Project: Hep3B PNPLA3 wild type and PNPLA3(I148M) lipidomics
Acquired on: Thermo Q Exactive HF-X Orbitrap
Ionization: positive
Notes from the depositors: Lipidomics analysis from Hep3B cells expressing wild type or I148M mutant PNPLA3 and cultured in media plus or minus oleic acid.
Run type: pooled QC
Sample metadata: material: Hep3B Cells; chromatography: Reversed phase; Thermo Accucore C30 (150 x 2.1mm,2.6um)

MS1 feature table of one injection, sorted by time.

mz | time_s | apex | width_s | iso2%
1547.082 | 618 | 1.0e6 | 15 | -
802.472 | 618 | 7.6e5 | 6 | -
703.545 | 618 | 6.3e5 | 10 | -
689.527 | 618 | 6.3e5 | 31 | -
766.560 | 619 | 8.2e6 | 11 | -
601.519 | 619 | 6.9e6 | 7 | -
878.575 | 619 | 5.9e6 | 7 | 15
861.548 | 619 | 2.0e6 | 5 | -
752.557 | 619 | 8.4e5 | 13 | -
1528.037 | 620 | 6.4e6 | 6 | 51
786.501 | 620 | 5.8e6 | 7 | 12
749.532 | 620 | 5.0e6 | 10 | -
1513.047 | 620 | 1.7e6 | 7 | 38
214.488 | 620 | 1.3e6 | 10 | -
771.516 | 620 | 1.1e6 | 11 | -
1508.067 | 620 | 8.1e5 | 10 | -
1550.023 | 620 | 7.4e5 | 4 | -
696.496 | 620 | 6.0e5 | 5 | -
707.606 | 621 | 3.0e6 | 14 | -
1539.061 | 622 | 2.6e6 | 7 | 70
790.562 | 622 | 9.3e5 | 5 | -
758.382 | 622 | 8.1e5 | 8 | -
1650.069 | 622 | 8.0e5 | 4 | 62
770.738 | 622 | 7.2e5 | 8 | -
728.675 | 622 | 7.1e5 | 6 | -
822.528 | 623 | 4.1e6 | 8 | -
721.548 | 623 | 2.2e6 | 25 | -
1050.695 | 623 | 1.3e6 | 10 | -
826.600 | 623 | 6.1e5 | 14 | -
729.661 | 624 | 4.2e6 | 14 | 10
492.477 | 624 | 4.0e6 | 7 | -
885.548 | 624 | 3.9e6 | 6 | -
510.488 | 624 | 3.1e6 | 8 | -
667.660 | 624 | 1.3e6 | 13 | -
698.556 | 624 | 8.2e5 | 8 | -
907.532 | 624 | 7.7e5 | 3 | -
746.660 | 624 | 6.3e5 | 8 | -
735.536 | 624 | 6.3e5 | 9 | -
702.651 | 624 | 6.7e6 | 15 | -
726.506 | 624 | 5.3e6 | 8 | -
